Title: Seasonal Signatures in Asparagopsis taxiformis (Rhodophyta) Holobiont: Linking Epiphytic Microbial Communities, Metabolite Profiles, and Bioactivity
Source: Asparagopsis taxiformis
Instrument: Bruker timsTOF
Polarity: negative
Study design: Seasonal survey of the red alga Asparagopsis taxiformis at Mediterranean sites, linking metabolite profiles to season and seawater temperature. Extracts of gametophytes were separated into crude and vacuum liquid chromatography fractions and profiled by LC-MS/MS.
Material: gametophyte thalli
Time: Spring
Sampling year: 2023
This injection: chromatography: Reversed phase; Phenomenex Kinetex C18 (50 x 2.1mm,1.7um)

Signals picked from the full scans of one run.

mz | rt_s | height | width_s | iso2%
826.8668 | 502 | 1.5e3 | 15 | -
860.8396 | 502 | 1.5e3 | 12 | -
706.9218 | 504 | 1.6e3 | 12 | -
824.8663 | 504 | 1.5e3 | 11 | -
345.2828 | 504 | 1.5e3 | 19 | -
670.9462 | 505 | 1.7e3 | 12 | -
708.9202 | 505 | 1.4e3 | 14 | -
240.7924 | 506 | 3.0e3 | 72 | -
862.8400 | 506 | 1.9e3 | 16 | -
186.9263 | 506 | 1.9e3 | 51 | -
242.7902 | 507 | 4.0e3 | 64 | -
750.8722 | 508 | 1.2e3 | 13 | -
800.8563 | 509 | 1.2e3 | 14 | -
800.8969 | 511 | 4.0e3 | 18 | -
764.9214 | 511 | 3.6e3 | 16 | -
290.7759 | 511 | 2.7e3 | 43 | -
802.8946 | 511 | 2.7e3 | 16 | -
525.3433 | 512 | 3.5e3 | 29 | -
718.9329 | 512 | 2.9e3 | 19 | -
716.9349 | 512 | 2.2e3 | 32 | -
846.8448 | 512 | 2.0e3 | 12 | -
844.8486 | 512 | 1.9e3 | 7 | -
798.8591 | 512 | 1.8e3 | 19 | -
196.8426 | 512 | 1.2e3 | 32 | -
100.9336 | 512 | 1.2e3 | 11 | -
752.9104 | 513 | 3.5e3 | 19 | -
343.2678 | 513 | 2.8e3 | 29 | -
756.9073 | 513 | 2.0e3 | 17 | -
433.3325 | 516 | 2.8e3 | 6 | -
403.2884 | 516 | 1.3e3 | 8 | -
138.8752 | 518 | 2.5e3 | 90 | -
365.2187 | 518 | 1.7e3 | 39 | -
489.2690 | 520 | 2.3e3 | 76 | -
327.1798 | 520 | 1.6e3 | 35 | -
134.9732 | 521 | 1.9e3 | 70 | -
225.0086 | 522 | 2.3e3 | 7 | -
465.3110 | 522 | 1.6e3 | 21 | -
398.3280 | 527 | 3.1e3 | 5 | -
469.2381 | 527 | 2.2e3 | 73 | -
522.3822 | 527 | 2.1e3 | 9 | -
